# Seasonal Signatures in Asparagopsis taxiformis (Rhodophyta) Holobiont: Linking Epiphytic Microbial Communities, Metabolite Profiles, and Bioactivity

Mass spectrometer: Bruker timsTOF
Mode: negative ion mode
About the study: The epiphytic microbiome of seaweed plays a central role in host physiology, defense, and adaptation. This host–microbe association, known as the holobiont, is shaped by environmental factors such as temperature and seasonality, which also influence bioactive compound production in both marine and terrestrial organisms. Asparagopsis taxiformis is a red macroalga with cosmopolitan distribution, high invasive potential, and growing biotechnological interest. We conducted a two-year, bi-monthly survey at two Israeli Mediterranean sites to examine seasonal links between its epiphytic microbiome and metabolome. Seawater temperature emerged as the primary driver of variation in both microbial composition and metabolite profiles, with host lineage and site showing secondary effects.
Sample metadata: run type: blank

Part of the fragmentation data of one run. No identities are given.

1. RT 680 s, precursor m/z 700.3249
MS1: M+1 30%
264.9919 17
267.2695 10
312.2902 100
313.2949 37
456.2705 8
476.2619 11
476.2795 25
477.2807 9
496.2806 10
497.2829 8
516.2880 28
540.2671 10
641.5708 89
642.5750 38

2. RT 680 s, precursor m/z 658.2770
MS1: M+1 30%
594.3226 84
611.3274 89
612.3331 100

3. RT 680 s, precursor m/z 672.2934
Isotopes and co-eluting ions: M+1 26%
282.2815 90
284.2597 100
285.2608 46
448.2443 40
613.3240 35

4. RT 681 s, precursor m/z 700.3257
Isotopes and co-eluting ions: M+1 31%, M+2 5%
264.9905 13
285.0019 8
305.0017 11
312.2909 94
313.2951 15
456.2698 19
457.2721 7
476.2766 11
477.2808 8
496.2800 11
516.2906 10
517.2858 8
641.5737 100
642.5758 37

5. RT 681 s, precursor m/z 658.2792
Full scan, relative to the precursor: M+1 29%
611.3157 46
612.3316 100

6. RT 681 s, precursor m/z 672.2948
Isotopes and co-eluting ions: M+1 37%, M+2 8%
282.2838 100
284.2574 45
285.2670 47
448.2460 56

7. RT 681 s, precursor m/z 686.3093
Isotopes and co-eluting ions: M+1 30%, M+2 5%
182.0542 23
312.2887 100
496.2701 36
496.2875 22
641.5697 72
642.5696 35
652.5547 24

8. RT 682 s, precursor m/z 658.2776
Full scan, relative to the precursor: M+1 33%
284.2590 100

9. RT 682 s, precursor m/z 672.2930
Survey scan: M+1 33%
284.2604 72
408.2314 36
428.2342 61
448.2366 35
611.3304 100

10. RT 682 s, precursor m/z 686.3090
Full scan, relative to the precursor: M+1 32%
264.9910 19
312.2902 100
641.5707 81
642.5782 15

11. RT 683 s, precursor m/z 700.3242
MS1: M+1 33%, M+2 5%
250.2292 4
264.9912 5
284.9942 5
305.0055 7
312.2914 100
313.2936 24
456.2706 7
476.2786 18
477.2748 5
496.2823 12
516.2863 7
517.2914 4
540.2704 7
560.2821 5
641.5748 60
642.5816 16

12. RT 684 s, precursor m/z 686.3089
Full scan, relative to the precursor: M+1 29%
130.9430 27
134.8958 38
264.9916 23
312.2916 100
313.2890 31
313.2986 25
476.2807 23
516.2841 34
641.5764 82
642.5752 30

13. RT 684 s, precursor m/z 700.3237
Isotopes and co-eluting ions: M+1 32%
264.9926 7
285.0002 7
305.0061 19
312.2905 100
313.2906 12
436.2611 6
456.2670 13
476.2808 28
477.2821 10
478.2738 10
496.2826 15
516.2850 15
560.2760 6
641.5419 7
641.5744 87
642.5295 6
642.5811 26

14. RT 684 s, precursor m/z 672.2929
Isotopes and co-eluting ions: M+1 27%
282.2813 34
284.2616 100
428.2338 39
488.2571 34

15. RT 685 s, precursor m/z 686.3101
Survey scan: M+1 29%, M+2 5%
312.2915 100
313.2906 32
476.2688 28
641.5800 58
642.5772 33

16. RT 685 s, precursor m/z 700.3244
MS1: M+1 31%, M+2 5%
244.9875 5
254.2150 5
264.9886 8
305.0012 12
312.2924 100
313.2924 14
314.2983 7
457.2720 5
476.2744 19
496.2834 12
516.2875 9
517.2957 5
536.2925 6
560.2841 6
641.5740 61
642.5724 25

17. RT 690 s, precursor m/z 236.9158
218.9023 100

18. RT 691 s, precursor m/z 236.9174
216.9105 100
217.9084 43

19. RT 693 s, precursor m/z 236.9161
218.9069 100

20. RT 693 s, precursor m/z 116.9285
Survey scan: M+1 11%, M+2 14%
100.9255 80
116.9278 100

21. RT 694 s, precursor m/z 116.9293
100.9264 39
116.9275 100

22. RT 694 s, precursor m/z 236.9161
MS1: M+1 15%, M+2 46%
218.9053 100

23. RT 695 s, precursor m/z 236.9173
216.9078 100

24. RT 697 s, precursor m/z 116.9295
100.9260 29
100.9315 16
116.9295 100

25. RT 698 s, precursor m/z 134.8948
134.8938 100

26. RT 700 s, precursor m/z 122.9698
122.9699 100

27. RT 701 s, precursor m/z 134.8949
134.8938 100

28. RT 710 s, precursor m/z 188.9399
126.9057 100
188.9406 20

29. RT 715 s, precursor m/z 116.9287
100.9258 90
116.9282 100

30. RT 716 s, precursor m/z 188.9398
126.9051 100

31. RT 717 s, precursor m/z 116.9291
100.9266 52
116.9297 100

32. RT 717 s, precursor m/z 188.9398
126.9054 100
188.9392 14

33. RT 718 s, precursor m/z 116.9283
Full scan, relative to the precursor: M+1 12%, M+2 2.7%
100.9257 91
116.9282 100

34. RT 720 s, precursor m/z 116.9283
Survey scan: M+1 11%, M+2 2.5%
100.9264 31
116.9288 100

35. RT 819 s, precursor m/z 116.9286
116.9280 100

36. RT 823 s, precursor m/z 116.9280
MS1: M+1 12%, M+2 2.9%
116.9285 100

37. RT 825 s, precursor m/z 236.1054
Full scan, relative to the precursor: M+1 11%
177.0873 100
192.1175 88

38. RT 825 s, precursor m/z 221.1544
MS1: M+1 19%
220.1458 100
221.1539 71

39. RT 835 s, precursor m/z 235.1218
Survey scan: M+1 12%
177.0918 100

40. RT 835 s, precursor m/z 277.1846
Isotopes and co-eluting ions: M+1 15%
277.1865 100

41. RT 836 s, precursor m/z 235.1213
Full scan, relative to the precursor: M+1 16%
177.0942 100
235.1224 33

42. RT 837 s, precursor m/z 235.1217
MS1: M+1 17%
217.0856 79
217.1096 51
235.1210 100

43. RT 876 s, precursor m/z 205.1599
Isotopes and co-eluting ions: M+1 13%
205.1595 100

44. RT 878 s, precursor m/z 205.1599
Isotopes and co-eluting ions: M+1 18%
189.1294 3
205.1598 100

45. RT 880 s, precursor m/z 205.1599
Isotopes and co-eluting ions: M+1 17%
205.1598 100

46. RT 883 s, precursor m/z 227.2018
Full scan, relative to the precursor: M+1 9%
227.2009 100

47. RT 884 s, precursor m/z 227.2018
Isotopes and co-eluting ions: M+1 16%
188.9391 74
227.2015 100

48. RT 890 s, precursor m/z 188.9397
126.9060 100

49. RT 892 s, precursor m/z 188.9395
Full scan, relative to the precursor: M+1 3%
126.9042 100

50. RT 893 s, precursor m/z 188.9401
126.9047 100

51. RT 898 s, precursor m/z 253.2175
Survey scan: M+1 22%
253.2158 100
